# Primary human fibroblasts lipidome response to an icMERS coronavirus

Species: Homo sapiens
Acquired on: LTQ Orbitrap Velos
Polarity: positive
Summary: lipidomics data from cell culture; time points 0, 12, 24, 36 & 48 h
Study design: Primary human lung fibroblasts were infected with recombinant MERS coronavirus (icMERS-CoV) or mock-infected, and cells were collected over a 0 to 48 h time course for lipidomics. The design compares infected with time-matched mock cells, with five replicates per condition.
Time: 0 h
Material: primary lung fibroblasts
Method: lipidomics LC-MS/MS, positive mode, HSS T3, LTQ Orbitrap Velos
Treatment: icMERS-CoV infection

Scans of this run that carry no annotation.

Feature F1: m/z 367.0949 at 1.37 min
> 50 %	309.140
15–50 %	340.122,349.199
≤ 15 %	117.030,144.978,157.053,195.223,205.097,211.114,234.821,305.325,323.112,341.970,350.094

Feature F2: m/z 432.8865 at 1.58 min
> 50 %	415.403
15–50 %	211.066,275.259,289.217,321.143,322.993,388.031,414.462,424.946
≤ 15 %	128.950,307.314,318.935,335.201,359.284

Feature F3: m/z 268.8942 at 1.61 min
> 50 %	251.212
15–50 %	174.104,224.920,233.156
≤ 15 %	111.114,123.103,148.076,155.078,191.138,195.093,223.242,227.171,237.183,252.250

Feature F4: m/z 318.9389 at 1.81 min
> 50 %	300.942
15–50 %	258.896,302.086
≤ 15 %	110.070,181.126,221.258,256.165,273.141,275.015,276.899,293.086

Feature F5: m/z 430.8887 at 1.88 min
> 50 %	319.064,321.042
15–50 %	209.146,210.983,286.959,314.291,333.115,342.154,343.096,354.993,359.966,373.270,395.099,413.403

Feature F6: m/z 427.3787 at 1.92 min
> 50 %	269.090
15–50 %	128.893,287.286,315.352,409.200
≤ 15 %	111.013,185.169,203.141,269.735,297.248,328.932,366.976,383.038,405.058

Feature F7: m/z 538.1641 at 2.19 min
> 50 %	505.157,521.309
15–50 %	283.150,520.238
≤ 15 %	281.121,282.149,299.336,301.243,453.817,457.013,478.495,493.462,495.363,526.919

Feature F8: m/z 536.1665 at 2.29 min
> 50 %	149.045,281.051,299.062
15–50 %	341.017,344.976,415.037
≤ 15 %	147.066,173.896,221.083,223.064,225.019,326.964,359.026,375.304

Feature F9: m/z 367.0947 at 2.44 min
> 50 %	309.016,340.110
15–50 %	323.041
≤ 15 %	117.145,164.948,218.169,273.092,307.177,310.203,331.332,341.151,348.359,349.327,350.178

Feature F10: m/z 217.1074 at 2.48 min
> 50 %	155.078,173.071
15–50 %	199.126
≤ 15 %	136.975,157.073,189.028

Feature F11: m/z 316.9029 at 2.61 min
> 50 %	257.071,299.319
15–50 %	138.137,142.911,188.086,197.206,198.166,217.120,221.085,229.060,237.108,253.174,271.082,300.230

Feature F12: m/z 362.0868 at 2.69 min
> 50 %	135.973
15–50 %	344.090
≤ 15 %	197.209,204.139,270.268,285.037,298.131,299.219,302.122,304.258,317.232,326.068,330.147,345.163

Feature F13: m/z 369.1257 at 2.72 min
> 50 %	160.025,161.020,162.007
15–50 %	208.075,209.075,336.148,337.154
≤ 15 %	113.993,115.984,210.148,232.144,233.051,234.056,335.193

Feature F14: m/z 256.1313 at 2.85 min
> 50 %	174.149
15–50 %	256.131
≤ 15 %	156.138

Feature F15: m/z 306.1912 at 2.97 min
> 50 %	174.039
15–50 %	115.075
≤ 15 %	96.918,97.064,105.876,112.885,125.060,169.087,208.047,233.946,260.163,288.235

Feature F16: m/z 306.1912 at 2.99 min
> 50 %	232.212,243.099,288.268
15–50 %	115.065,125.042,143.018,215.220,261.237,289.219
≤ 15 %	97.101,173.183,201.124,271.234,274.211

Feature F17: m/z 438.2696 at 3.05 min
> 50 %	341.202,375.123,420.284,421.385
15–50 %	112.972,115.016,123.038,169.042,329.207,364.361,393.437,406.345,429.473
≤ 15 %	171.045

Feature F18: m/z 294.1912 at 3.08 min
> 50 %	231.132,276.202
15–50 %	101.064,121.150,123.005,181.104,220.122
≤ 15 %	99.001,113.109,131.023,157.046,230.288,259.251,277.280

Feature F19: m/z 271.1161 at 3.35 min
> 50 %	128.954,197.079,271.115
15–50 %	123.042,137.057
≤ 15 %	123.118,125.021,139.073,140.144,179.068,181.083,198.111

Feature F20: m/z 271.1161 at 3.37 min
> 50 %	197.060
15–50 %	137.028
≤ 15 %	101.134,112.978,123.066,125.042,138.970,165.138,171.115,179.084,181.138,215.093,253.196,253.846

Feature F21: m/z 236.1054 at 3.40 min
> 50 %	236.105
15–50 %	178.063,219.102
≤ 15 %	97.088,128.954,129.957,138.128,150.032,177.055,179.107,190.063,194.057,218.095

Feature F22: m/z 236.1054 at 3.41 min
> 50 %	219.134
15–50 %	97.029
≤ 15 %	130.831,159.062,178.175,218.023

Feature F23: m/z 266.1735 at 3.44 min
> 50 %	266.173
15–50 %	226.905
≤ 15 %	104.992,105.018,128.953,164.930,199.884,212.099,236.962,256.261

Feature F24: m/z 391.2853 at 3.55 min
> 50 %	148.918,279.087
15–50 %	113.085,167.007
≤ 15 %	71.084,261.081,270.119,355.335,359.194,373.105

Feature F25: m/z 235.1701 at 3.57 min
> 50 %	217.138
15–50 %	123.061,159.153,178.960,203.247,218.062,218.976
≤ 15 %	118.116,129.006,172.034

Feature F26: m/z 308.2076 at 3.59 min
> 50 %	290.207
15–50 %	179.162,263.266
≤ 15 %	96.950,157.040,225.875,248.189,251.134,265.193,291.269,291.963

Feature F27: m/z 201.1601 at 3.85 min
> 50 %	74.081,138.129,171.124,183.127
15–50 %	156.033,167.930,184.176
≤ 15 %	102.023,123.120,143.092,145.055,153.135,159.897,173.168

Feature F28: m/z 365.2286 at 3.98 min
> 50 %	347.299
15–50 %	179.088,268.291,307.176,321.249,348.677
≤ 15 %	96.927,126.987,156.985,158.011,171.127,305.079,323.095,333.307

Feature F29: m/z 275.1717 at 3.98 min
> 50 %	275.171
≤ 15 %	124.983,125.005,214.057,222.120,240.132,266.780

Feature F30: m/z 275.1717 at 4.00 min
> 50 %	58.982
15–50 %	257.091,258.193
≤ 15 %	140.168,146.906,203.223,211.206,231.234,233.109,240.181,241.260,243.255,244.218,247.140

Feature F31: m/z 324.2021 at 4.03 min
> 50 %	140.144
15–50 %	141.146,267.122,306.254,324.205
≤ 15 %	96.982,109.012,166.065,266.176,277.191,285.700,286.683,306.169

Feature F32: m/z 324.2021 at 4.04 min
> 50 %	279.121,306.195
15–50 %	138.127,234.214,237.069,251.122,264.259,288.178,289.107,292.261,295.235,307.316
≤ 15 %	154.104,239.078

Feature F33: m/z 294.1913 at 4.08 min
> 50 %	101.060,123.080,140.144,236.105,276.159
15–50 %	92.108,131.071,219.133

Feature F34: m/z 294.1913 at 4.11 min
> 50 %	231.078,276.170
15–50 %	100.977,121.002,123.006,181.047,220.135,249.180
≤ 15 %	96.987,131.026,213.211,236.094,259.092,277.225

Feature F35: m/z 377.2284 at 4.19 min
> 50 %	359.253
15–50 %	141.033,256.152,269.277,274.187,280.242,314.308,331.233,360.320,368.873
≤ 15 %	96.093,185.232,225.077,342.317

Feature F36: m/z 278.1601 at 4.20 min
> 50 %	154.838,192.162,244.091,249.142

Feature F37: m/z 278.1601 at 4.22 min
> 50 %	215.116
15–50 %	115.013,123.087,181.236,204.192,220.171,232.231,236.248,261.194
≤ 15 %	121.019,179.133,234.049,246.281,250.253

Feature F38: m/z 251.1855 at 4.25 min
> 50 %	233.132
15–50 %	59.060,117.024,175.087
≤ 15 %	101.132,123.028,135.035,193.117

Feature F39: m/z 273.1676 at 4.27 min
> 50 %	255.247,256.254
15–50 %	138.106,227.235
≤ 15 %	123.071,125.103,163.214,167.154,173.169,183.220,213.125,215.209,229.192,245.103

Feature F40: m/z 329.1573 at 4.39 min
> 50 %	255.165
15–50 %	137.012,181.119,183.063,195.087,197.101,269.192
≤ 15 %	122.981,138.051,139.085,239.129,251.169,253.026,311.351

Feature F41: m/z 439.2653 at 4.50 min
> 50 %	307.178,365.257,379.278,421.405
15–50 %	215.098,351.359,363.398,381.371,382.304,383.291,392.371,394.155,422.288,431.150

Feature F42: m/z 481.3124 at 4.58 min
> 50 %	369.208,405.236,423.351
15–50 %	123.091,157.024,215.148,353.307,361.180,387.314,463.396
≤ 15 %	181.136,371.396,399.454,436.295

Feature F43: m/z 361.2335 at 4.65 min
> 50 %	195.250,213.192,229.186,287.196,316.310,343.290
15–50 %	155.019,169.088,211.101,269.273,271.203,298.056,327.205,344.289

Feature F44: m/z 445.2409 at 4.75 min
> 50 %	195.088,253.139,311.220,371.260,429.127
15–50 %	181.065,239.183,313.327,385.361
≤ 15 %	123.028,137.036,255.173,297.160,307.334

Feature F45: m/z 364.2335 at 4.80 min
> 50 %	346.203
15–50 %	97.100,99.009,111.022,113.048,123.052,290.193,301.284,319.301,347.272
≤ 15 %	109.025,209.158,283.130,307.081

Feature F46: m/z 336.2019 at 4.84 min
> 50 %	118.974,126.089,140.145,199.958,216.087,218.854

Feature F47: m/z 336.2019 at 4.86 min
> 50 %	273.224,318.323
15–50 %	121.111,123.125,125.081
≤ 15 %	91.081,95.074,99.133,147.158,262.318,264.252,272.256,279.310,291.240

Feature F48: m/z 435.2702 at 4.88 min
> 50 %	351.238,372.252,377.310,389.351,417.223
15–50 %	315.282,325.016,334.274,375.322,390.351,418.337
≤ 15 %	255.252,400.316,427.306

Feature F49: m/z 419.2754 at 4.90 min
> 50 %	275.118,345.264,363.268,374.347,401.275
15–50 %	197.044,213.166,255.230,269.146,271.066,297.218,327.204,329.241,361.331

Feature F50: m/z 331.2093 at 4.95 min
> 50 %	253.012,313.312
15–50 %	183.226,227.160,247.187,257.248,268.195,271.109,314.275
≤ 15 %	157.151,169.133,218.023,239.253,273.236

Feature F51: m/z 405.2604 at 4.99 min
> 50 %	304.239,325.165,343.189
15–50 %	122.984,157.034,225.058,309.290,361.348,388.326,389.249
≤ 15 %	111.065,138.991,329.198,332.297

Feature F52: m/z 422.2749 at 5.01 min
> 50 %	325.250,404.375
15–50 %	111.050,113.046,122.995,341.349,348.251,359.220,364.379,377.314,405.312
≤ 15 %	121.039,139.158,171.090

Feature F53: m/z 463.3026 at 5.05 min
> 50 %	446.242
15–50 %	327.198,387.361,400.418,418.495,445.268
≤ 15 %	98.889,122.986,277.325,369.393,404.417,429.275,431.313,448.447

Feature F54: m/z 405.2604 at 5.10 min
> 50 %	387.353,388.308
15–50 %	292.243,299.701,304.286,345.269,347.282,348.403,360.292
≤ 15 %	285.218,328.408,331.388,341.386,342.334

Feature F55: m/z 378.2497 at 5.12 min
> 50 %	360.228
15–50 %	292.202
≤ 15 %	99.044,112.114,135.991,157.090,162.825,258.747

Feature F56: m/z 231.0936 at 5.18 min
> 50 %	175.080,203.160
15–50 %	173.123,189.081,213.116
≤ 15 %	70.095,121.036,136.999,147.087,174.073,177.160,187.065,214.105

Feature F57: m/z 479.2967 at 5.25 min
> 50 %	421.242,461.429,462.438
15–50 %	315.301,334.306,385.476,392.300,403.396,405.489,416.353,419.264,420.285,422.349,460.793

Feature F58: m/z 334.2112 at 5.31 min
> 50 %	316.321
15–50 %	317.244
≤ 15 %	99.110,127.066,170.986,187.174,218.981,233.165,250.207,251.241,260.283,271.269,289.324,293.316

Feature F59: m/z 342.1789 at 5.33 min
> 50 %	297.312,324.257
15–50 %	141.103,196.090,239.292,278.249,279.211,296.678,307.210,310.281,314.334,325.318
≤ 15 %	156.190,244.267

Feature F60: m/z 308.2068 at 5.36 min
> 50 %	290.321,291.267
15–50 %	101.083
≤ 15 %	99.121,179.986,224.216,247.947,249.197,250.261,252.169,261.962,263.169,266.242,273.241

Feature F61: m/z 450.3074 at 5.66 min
> 50 %	392.337
15–50 %	353.295,387.228,404.479,405.358,432.319,433.333
≤ 15 %	97.057,123.083,155.138,181.116,362.372,369.153,418.414

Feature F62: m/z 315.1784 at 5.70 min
> 50 %	255.073,297.253
15–50 %	137.042,167.068,183.101,195.125,212.098,214.093,223.162,241.178,259.177
≤ 15 %	181.184,197.054,269.162

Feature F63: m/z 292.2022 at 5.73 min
> 50 %	209.159,274.252
15–50 %	275.294
≤ 15 %	141.007,193.128,218.120,232.066,234.190,243.118,247.276,249.252,256.249,260.185,273.259

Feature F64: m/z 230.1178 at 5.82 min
> 50 %	212.187,213.148
15–50 %	173.990,195.130,198.082
≤ 15 %	114.067,140.131,157.168,169.104,173.096,175.112,184.087,186.164,194.121

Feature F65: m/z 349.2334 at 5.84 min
> 50 %	331.240
15–50 %	291.183,304.301,313.196,332.257
≤ 15 %	179.130,209.256,235.186,243.233,252.178,267.133,289.290,295.334,317.352

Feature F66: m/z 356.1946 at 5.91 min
> 50 %	338.413,339.301
15–50 %	200.114,258.279,296.249,300.302,311.296,324.307
≤ 15 %	128.865,156.106,211.107,240.255,243.245,298.288

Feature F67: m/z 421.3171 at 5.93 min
> 50 %	88.021,376.385
15–50 %	102.132,334.358,363.380,386.395,403.343,404.335
≤ 15 %	264.243,319.373,333.289,348.359,361.255,393.410

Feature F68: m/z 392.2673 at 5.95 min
> 50 %	348.244
15–50 %	293.192
≤ 15 %	292.269,306.204,375.261,376.245

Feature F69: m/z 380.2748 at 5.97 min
> 50 %	335.216
≤ 15 %	119.085,334.212

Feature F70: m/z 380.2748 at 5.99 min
> 50 %	335.304
≤ 15 %	119.143,334.318,348.342,362.368,363.305

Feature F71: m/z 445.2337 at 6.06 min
> 50 %	429.181
15–50 %	255.202,329.253,427.523
≤ 15 %	122.971,195.158,197.174,239.196,369.393,383.292,385.266,387.331,413.195,428.433

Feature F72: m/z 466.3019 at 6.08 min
> 50 %	449.201
15–50 %	448.320
≤ 15 %	156.955,364.283,377.128,393.400,403.296,407.712,408.418,409.336,419.434,420.348,421.331,449.870

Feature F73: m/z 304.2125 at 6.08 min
> 50 %	113.060,211.133
15–50 %	124.160,137.121,142.092,149.060

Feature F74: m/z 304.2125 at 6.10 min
> 50 %	287.183
15–50 %	125.072,169.130,211.138,251.261,269.226,286.244
≤ 15 %	104.074,113.012,139.100,185.112,219.149,237.233,272.166

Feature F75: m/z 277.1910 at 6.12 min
> 50 %	259.133
15–50 %	219.171
≤ 15 %	149.066,165.115,181.054,203.115,205.148,217.121,221.125,231.121,235.174,241.202,245.134,249.167

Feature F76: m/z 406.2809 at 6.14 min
> 50 %	304.253,388.310
15–50 %	343.321,361.268,389.290
≤ 15 %	113.059,123.117,220.140,255.293,312.241,329.356,346.264,362.251,370.446

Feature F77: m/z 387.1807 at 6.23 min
> 50 %	105.001
15–50 %	126.935,281.082
≤ 15 %	109.033,119.061,144.973,233.119,263.078,265.179,271.113,299.293,327.235,369.281,370.243

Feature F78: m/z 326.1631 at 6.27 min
> 50 %	281.251,308.252
15–50 %	243.143,251.100,263.232,291.269,294.276,307.168,309.262
≤ 15 %	163.061,265.272,266.258,268.213,298.229

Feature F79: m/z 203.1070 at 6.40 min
> 50 %	144.998,161.067,185.236
15–50 %	142.944,155.046,157.067,174.925
≤ 15 %	93.105,111.996,119.118,121.043,125.029,147.046,158.986

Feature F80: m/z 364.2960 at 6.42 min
> 50 %	346.249
≤ 15 %	140.143

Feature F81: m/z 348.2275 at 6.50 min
> 50 %	330.233
15–50 %	265.272,331.247
≤ 15 %	194.157,246.147,264.162,273.124,274.180,285.283,292.326,300.206,303.285,306.106,316.357

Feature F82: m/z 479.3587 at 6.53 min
> 50 %	462.463
15–50 %	434.362,461.410
≤ 15 %	292.256,378.212,388.322,391.191,392.303,416.388,421.334,435.260,444.224,448.372,467.776

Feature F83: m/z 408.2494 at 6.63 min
> 50 %	292.215
15–50 %	332.305
≤ 15 %	360.299,361.305,362.285,363.264,373.357,390.314,391.326

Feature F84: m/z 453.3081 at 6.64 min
> 50 %	408.249
15–50 %	292.202,361.236
≤ 15 %	210.185,227.212,260.152,332.233,360.228,372.228

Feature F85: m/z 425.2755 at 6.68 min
> 50 %	408.309
15–50 %	390.291
≤ 15 %	326.349,351.246,365.314,367.258,389.475,407.401

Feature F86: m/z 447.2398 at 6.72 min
> 50 %	402.239
15–50 %	181.023,289.104
≤ 15 %	128.953,152.141,163.112,186.772,246.728,263.245,273.871,312.350,312.830,410.084,429.102

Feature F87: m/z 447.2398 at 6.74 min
> 50 %	402.306
15–50 %	289.213,345.331,429.215,431.167
≤ 15 %	141.089,171.152,307.253,359.245,387.166,389.323,413.309,430.261,438.941

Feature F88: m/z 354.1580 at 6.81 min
> 50 %	103.035,336.282,337.323
15–50 %	175.151,252.096,269.010,270.315,296.231,308.292,309.295,322.235
≤ 15 %	278.311,280.227,294.301

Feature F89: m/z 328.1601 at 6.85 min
> 50 %	310.297,311.268
15–50 %	244.160,245.138,251.159,251.997,254.222,265.220,283.342,293.297,309.348
≤ 15 %	151.104,215.167,296.255

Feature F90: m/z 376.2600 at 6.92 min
> 50 %	293.232,302.224,358.315
≤ 15 %	206.186,209.178,270.337,275.269,292.290,294.240,295.236,313.307,319.662,320.339,359.383

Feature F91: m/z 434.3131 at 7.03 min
> 50 %	376.328,389.314
15–50 %	388.250,392.304
≤ 15 %	269.125,282.163,292.199,353.297,371.360,374.115,387.253,415.501,416.411,417.383
